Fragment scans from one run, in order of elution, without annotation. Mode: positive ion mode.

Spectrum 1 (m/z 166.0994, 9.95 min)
84.043=228
84.058=172
85.041=255
108.055=172
123.078=138
123.847=159
124.087=6274
125.071=1145
125.089=1007
126.049=131
126.069=241
148.088=303
150.056=138
151.015=324
166.099=10000

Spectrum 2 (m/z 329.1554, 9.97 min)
90.976=3044
91.870=507
104.005=822
123.119=870
124.088=459
132.985=459
158.965=966
192.021=507
195.969=580
207.127=1087
215.055=435
223.097=459
224.040=411
233.013=676
237.135=701
239.235=411
248.898=411
259.057=507
261.134=580
283.043=459
283.144=1135
286.998=507
313.164=531
327.144=724
327.172=580
327.200=1111
327.229=845
329.158=10000

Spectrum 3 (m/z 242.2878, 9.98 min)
85.102=400
90.975=819
91.979=514
104.008=324
106.975=724
107.968=705
155.158=419
161.081=514
168.093=457
173.989=876
183.058=362
195.970=1753
201.120=495
240.106=495
240.261=381
242.284=10000

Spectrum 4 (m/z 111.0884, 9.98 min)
96.068=671
111.090=10000

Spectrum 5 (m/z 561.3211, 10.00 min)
90.976=2299
132.984=536
139.085=517
157.097=575
158.966=786
190.032=1053
191.015=555
212.000=575
215.995=555
226.954=1628
251.132=575
259.018=671
263.958=709
282.281=651
288.852=498
323.043=536
346.981=709
389.814=517
445.359=613
448.862=881
497.016=536
515.325=1342
554.728=651
559.288=536
559.384=6685
559.471=1207
559.519=10000
561.326=9082

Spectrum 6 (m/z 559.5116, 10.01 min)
87.044=720
90.977=1028
99.084=926
100.085=694
158.964=1311
175.088=772
181.091=797
213.977=772
216.894=848
216.924=1517
226.951=1286
231.143=694
233.002=772
243.951=643
285.115=926
291.125=694
311.178=668
351.247=746
420.789=823
425.251=926
515.320=746
516.625=694
556.361=1311
557.272=926
557.371=951
557.459=772
557.497=2031
559.517=10000

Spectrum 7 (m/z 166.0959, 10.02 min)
83.059=338
84.079=245
123.090=237
123.981=153
124.087=6377
125.078=706
148.082=386
149.079=131
166.098=10000

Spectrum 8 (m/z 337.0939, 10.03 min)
123.113=4036
124.036=3860
132.984=3335
139.034=2984
169.032=10000
193.077=2808
211.101=3159
215.105=3335
228.122=2808
251.959=4036
252.131=5088
253.105=3159
264.021=2808
335.153=6143
335.207=9654

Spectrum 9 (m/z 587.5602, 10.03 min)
90.974=1942
116.077=1871
123.039=2230
133.077=2014
152.968=2014
165.017=2086
184.972=1942
214.141=1799
235.964=2878
241.908=2014
253.137=1942
312.139=1799
315.198=1942
368.951=10000
368.997=1871
386.962=2302
424.212=2446
450.207=2662
494.893=2374
504.711=2014
531.845=1799
542.915=2302
553.857=2518
555.347=2734
583.874=2302
584.236=2086
585.317=3094
585.460=1799

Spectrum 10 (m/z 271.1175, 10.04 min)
124.087=3063
127.067=2522
139.076=2613
151.998=2162
165.985=2704
169.883=2613
173.105=1712
189.108=4145
203.033=2613
204.988=1622
210.118=2343
228.153=2343
229.130=1982
230.138=10000
230.853=2162
231.118=4506
231.143=2072
232.064=1622
232.129=1802
254.244=1442
269.136=2522
271.115=9459

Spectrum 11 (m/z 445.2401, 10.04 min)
122.073=588
137.030=724
147.017=588
165.110=588
170.966=656
175.025=543
195.972=1991
213.979=543
233.022=1018
235.099=656
237.147=611
243.060=611
243.921=634
244.985=679
258.007=565
263.959=1245
276.961=543
309.189=656
310.022=634
314.972=611
331.946=1381
380.165=634
399.940=565
442.331=634
443.237=928
443.267=769
443.331=4050
445.244=10000

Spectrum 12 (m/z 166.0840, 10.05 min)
107.062=297
124.087=10000
125.071=1251
125.089=1382
148.089=726
149.081=630
150.111=219
151.011=490

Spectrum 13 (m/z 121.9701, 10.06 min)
83.058=10000

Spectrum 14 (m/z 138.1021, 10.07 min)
80.945=587
93.068=311
97.072=414
122.058=380
138.104=10000

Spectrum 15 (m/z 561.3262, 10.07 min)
80.950=429
90.975=658
101.068=358
124.089=486
180.021=386
191.113=329
217.901=329
226.957=1102
229.954=315
282.283=572
293.079=358
306.134=415
310.330=458
359.128=329
377.205=429
395.179=544
422.969=529
429.266=343
457.193=601
457.289=544
515.326=501
519.255=358
558.458=887
558.503=658
559.381=6851
559.459=944
559.519=10000
561.323=6479

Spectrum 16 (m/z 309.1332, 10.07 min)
90.977=817
107.965=563
133.051=930
137.059=817
158.970=760
159.951=479
161.060=563
162.019=563
168.040=648
169.021=535
183.064=563
193.994=986
201.102=620
221.130=676
222.131=479
242.925=1014
249.119=648
258.972=620
263.953=704
270.285=507
271.710=789
280.993=648
293.158=479
307.084=732
307.116=1267
307.155=873
307.181=479
309.130=10000

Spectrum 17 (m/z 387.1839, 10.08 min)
87.045=2234
90.979=2340
95.046=2447
105.003=2660
125.036=2553
134.998=4041
148.008=4361
169.030=7447
170.023=2766
180.106=3723
187.045=2234
190.001=2234
190.022=6172
191.025=3510
259.059=3086
261.980=3830
283.147=2340
284.983=2660
303.057=2447
318.995=2340
320.362=3086
321.871=2340
337.253=2766
341.189=5000
385.183=9574
385.216=3193
385.257=10000
385.282=7340

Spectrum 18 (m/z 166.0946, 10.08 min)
81.041=164
83.059=157
84.044=435
107.040=135
107.064=235
114.047=228
123.094=307
124.007=150
124.062=214
124.087=6685
125.084=770
148.080=371
149.087=364
166.098=10000

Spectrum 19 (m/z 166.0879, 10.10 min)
80.876=255
84.044=303
96.961=331
107.062=312
109.100=293
122.096=227
123.094=511
124.087=10000
125.072=1050
148.087=804
150.113=275

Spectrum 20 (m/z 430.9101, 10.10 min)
87.042=482
90.975=1287
122.018=563
158.963=4907
226.909=831
226.951=10000
227.960=482
241.045=590
244.034=831
261.071=509
273.078=643
294.951=831
309.338=590
311.294=1234
315.157=536
339.147=590
347.090=563
347.237=643
347.892=509
361.178=536
363.000=563
384.242=751
428.106=751
428.203=509
428.253=590
428.324=2627
429.194=590
429.280=5122

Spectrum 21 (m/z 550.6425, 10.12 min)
87.044=7209
123.082=5735
133.087=3768
169.022=3768
191.032=4097
191.090=3768
209.073=4097
223.136=6557
237.116=5573
243.942=5573
248.097=6391
259.129=3440
264.274=3768
298.326=5573
298.354=10000
299.345=6719
319.146=4589
331.942=4750
362.232=4425
369.950=3440
402.971=4917
405.183=4097
481.004=3604
526.682=5407
547.390=4917
547.523=3768
548.346=5735
548.400=5079

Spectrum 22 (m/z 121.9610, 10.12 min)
93.067=10000
96.079=8390

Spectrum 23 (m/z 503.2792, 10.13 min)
87.979=657
90.976=551
107.968=784
148.008=593
158.969=508
162.999=593
168.049=572
169.028=593
195.971=487
203.085=530
226.143=466
227.129=911
233.031=1313
235.967=657
252.886=699
264.987=699
270.986=487
295.152=784
373.023=466
373.989=763
401.085=614
435.259=466
457.275=635
501.028=614
501.257=614
501.328=678
501.398=742
503.282=10000

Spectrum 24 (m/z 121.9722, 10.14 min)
82.062=10000

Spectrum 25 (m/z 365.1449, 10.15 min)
90.976=8024
108.990=1377
128.993=1197
158.965=10000
170.987=1377
175.114=1557
184.888=1796
187.113=1616
219.142=1078
226.953=9044
228.951=1737
229.015=1138
230.986=2874
237.123=1616
277.145=1377
277.225=1317
281.296=1257
295.104=1317
298.983=1197
303.145=1138
310.162=1138
320.144=1197
320.193=1317
349.170=1497
362.804=1138
363.151=2455
363.201=1676
363.251=1437

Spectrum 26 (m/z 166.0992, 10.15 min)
82.027=230
84.043=197
122.062=206
124.055=240
124.087=6821
125.054=182
125.073=604
125.113=149
148.088=628
150.066=173
166.099=10000

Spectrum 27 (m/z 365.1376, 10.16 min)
90.976=6465
96.054=528
124.093=739
132.988=792
154.015=528
157.120=634
158.965=3086
163.996=660
180.097=554
193.087=554
205.072=818
207.135=607
226.951=5068
228.953=712
237.990=660
241.125=528
253.078=660
253.926=554
298.973=871
303.047=528
345.013=554
346.190=634
347.220=554
349.291=580
352.906=871
363.152=792
363.214=897
365.133=10000

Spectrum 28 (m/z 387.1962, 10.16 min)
90.962=695
105.001=436
114.100=655
137.057=536
142.059=397
148.009=754
160.046=417
168.039=397
169.031=615
170.051=575
179.072=833
179.116=1052
182.968=476
211.065=595
218.931=695
237.112=436
238.963=456
255.119=496
271.205=496
300.979=536
311.186=536
320.864=734
321.911=417
323.187=635
341.191=912
385.197=952
385.261=4126
387.200=10000

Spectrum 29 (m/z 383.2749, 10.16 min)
83.007=1075
103.952=756
107.962=668
113.060=1366
123.044=814
158.963=698
163.004=698
175.951=581
179.180=610
195.972=640
203.011=1017
205.108=901
216.925=2006
229.959=698
230.966=668
245.988=640
277.144=610
297.131=640
300.101=640
318.999=872
324.097=814
365.171=610
365.229=698
381.132=1715
381.186=1628
381.242=640
381.350=698
383.278=10000

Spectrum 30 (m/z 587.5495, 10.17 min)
152.965=495
158.965=1078
170.032=389
171.032=459
172.985=671
190.910=512
195.979=707
211.047=406
238.111=389
239.980=389
263.975=495
281.010=565
283.949=424
313.161=618
317.165=512
365.205=601
404.286=424
410.049=406
413.147=459
437.214=583
439.240=530
494.907=548
523.314=406
553.851=442
584.423=512
584.589=424
584.917=865
587.551=10000

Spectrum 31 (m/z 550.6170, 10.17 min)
80.947=5512
87.044=5919
90.976=5512
102.074=5919
181.077=4898
197.114=7550
216.926=5716
266.144=4694
287.077=5716
296.308=5919
297.344=4694
298.345=10000
299.215=4694
299.346=5104
300.952=4898
313.151=4694
319.005=9185
331.196=4898
343.185=5104
349.236=5308
365.925=5512
403.191=4694
436.947=6938
465.230=5104
481.216=4694
542.714=4694
547.273=6938
548.270=5104

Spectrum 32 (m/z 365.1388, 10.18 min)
90.976=4636
104.012=894
121.896=782
125.063=754
135.042=559
154.027=615
158.961=4023
161.014=698
162.998=1257
169.091=615
179.060=810
181.081=559
184.892=1229
193.076=1118
215.029=531
226.953=6367
235.130=531
265.137=810
291.110=894
303.151=950
309.174=754
319.077=726
322.954=726
343.001=726
359.141=698
363.217=810
363.312=698
365.137=10000

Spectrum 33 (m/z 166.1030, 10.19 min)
81.042=212
84.043=601
107.044=221
107.057=230
123.088=239
124.036=230
124.087=10000
125.068=858
125.088=1185
135.072=221
148.089=699

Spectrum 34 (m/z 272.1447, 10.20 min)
99.930=1616
106.089=1770
114.058=2385
132.055=1770
134.999=3154
138.065=1693
149.105=3771
151.080=1538
155.027=1385
190.101=1846
203.060=1385
230.142=10000
231.122=5539
231.142=3462
238.159=1770
253.164=1231
270.210=1308
270.277=1846
270.321=1693

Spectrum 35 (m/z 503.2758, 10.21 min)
101.058=484
123.041=553
144.112=380
162.993=674
169.030=432
170.033=553
184.890=777
186.011=380
186.131=484
209.111=363
226.949=363
233.032=777
302.068=380
311.147=466
324.007=345
331.121=345
338.855=466
401.240=708
424.041=345
435.143=432
436.988=449
457.275=708
461.008=345
501.197=587
501.262=449
501.337=743
501.508=414
503.279=10000

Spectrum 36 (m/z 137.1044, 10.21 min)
109.073=639
119.062=806
120.081=639
121.075=833
137.108=10000

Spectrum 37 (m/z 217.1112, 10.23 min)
80.945=5931
90.977=10000
93.044=1105
134.057=930
134.069=1047
150.995=989
160.091=1105
173.106=1454
174.000=1571
176.115=1861
192.000=1920
215.053=2093

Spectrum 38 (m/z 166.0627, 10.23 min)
81.042=237
82.027=297
84.042=403
107.058=498
111.053=237
124.087=10000
125.071=1175
125.086=878
126.019=249
127.006=237
137.109=427
148.086=795
150.991=214

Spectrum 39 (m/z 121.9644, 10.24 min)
83.058=706
103.937=588
103.952=588
106.064=677
121.968=10000

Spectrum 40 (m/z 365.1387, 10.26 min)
85.099=471
90.976=5195
122.017=373
148.017=432
158.916=432
158.965=5352
163.078=784
170.030=980
184.892=627
206.050=451
213.985=608
221.081=686
226.953=6411
228.968=471
263.127=490
277.140=412
293.129=392
295.095=451
296.956=412
297.187=471
300.102=451
317.976=392
355.172=490
363.081=412
363.109=1177
363.148=1588
363.218=1196
365.138=10000

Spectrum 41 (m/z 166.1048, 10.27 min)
83.058=238
84.042=245
85.034=220
119.081=245
124.087=10000
125.088=584
148.086=345
149.101=270

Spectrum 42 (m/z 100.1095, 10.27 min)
83.085=9888
100.109=10000

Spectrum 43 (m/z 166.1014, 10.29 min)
83.062=239
84.045=402
107.061=278
124.087=9434
125.070=1378
126.074=297
148.089=469
149.067=306
149.090=488
150.077=230
166.098=10000

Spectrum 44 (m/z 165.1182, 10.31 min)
82.049=576
82.063=497
84.046=1053
85.047=537
107.059=1372
119.976=576
124.047=417
124.087=10000
124.120=417
125.084=1929
125.124=517
132.065=338
141.069=636
148.086=1550
149.108=656
150.110=338
165.115=6143

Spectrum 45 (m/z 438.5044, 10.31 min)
85.099=620
87.041=1013
100.115=558
104.989=475
135.006=475
138.063=640
147.016=806
151.070=517
158.967=1384
168.986=620
169.038=661
190.021=1074
195.102=620
195.976=496
221.113=517
223.949=475
226.956=537
233.023=2438
258.011=475
263.943=475
267.138=496
291.201=785
293.128=517
347.983=682
362.811=558
368.995=661
381.170=599
438.502=10000

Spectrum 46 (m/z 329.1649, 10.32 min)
87.042=3662
87.974=3239
90.976=7890
91.979=2677
123.039=10000
124.087=6478
148.006=2959
149.060=6901
155.967=3239
158.963=2677
159.944=3805
162.997=5354
164.884=2677
165.118=2677
168.114=3945
172.983=2677
191.010=4368
193.014=4791
195.977=5775
202.068=3239
203.056=2677
207.125=7044
258.894=3522
287.147=2959
302.127=3099
312.151=3522
327.144=4508
327.174=2959

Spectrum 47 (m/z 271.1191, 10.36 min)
115.123=1039
135.003=2986
149.089=1039
159.102=1624
161.082=1234
173.083=1234
184.116=2208
188.090=1104
214.160=1493
215.066=1364
217.140=1559
230.141=10000
231.122=1169
232.104=2078

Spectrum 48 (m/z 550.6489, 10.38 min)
117.058=3493
147.014=5300
158.965=3736
178.008=3372
186.121=4457
195.974=6024
226.019=4096
226.951=10000
244.095=2892
261.126=3976
279.166=3252
289.142=3372
295.123=3372
298.350=6144
299.353=4820
319.932=3372
338.105=3493
352.927=3012
380.920=3012
399.214=4096
412.040=3372
417.125=4216
436.274=3012
486.273=3252
487.030=2892
490.247=3132
504.919=4216
548.993=4096

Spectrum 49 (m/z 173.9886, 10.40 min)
135.090=5805
158.088=5160
159.099=10000

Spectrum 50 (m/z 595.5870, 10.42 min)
90.976=2457
170.032=1315
177.135=1072
195.971=2769
211.943=1072
217.952=1558
226.950=2561
227.967=1454
235.965=3044
263.140=1211
263.957=1454
282.279=1418
294.944=1072
313.124=1349
331.945=2491
362.929=1418
368.952=3079
386.933=1626
395.354=1177
401.319=1246
408.944=1281
436.944=2180
454.968=1177
504.925=10000
505.925=1454
506.898=1177
529.022=1107
538.536=1592

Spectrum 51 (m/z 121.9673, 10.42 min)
80.047=1062
80.949=1018
106.066=1062
107.063=1018
121.966=10000

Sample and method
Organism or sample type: Homo sapiens
Instrument: impact
Study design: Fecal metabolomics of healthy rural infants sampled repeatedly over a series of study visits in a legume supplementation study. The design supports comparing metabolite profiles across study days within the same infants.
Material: feces
Method: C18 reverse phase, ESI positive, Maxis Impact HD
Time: day 0
Clinical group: healthy
Extract: ethanol-water (9:1)
Dataset: Malawi Legume Study
Tags: Stool, metabolomics
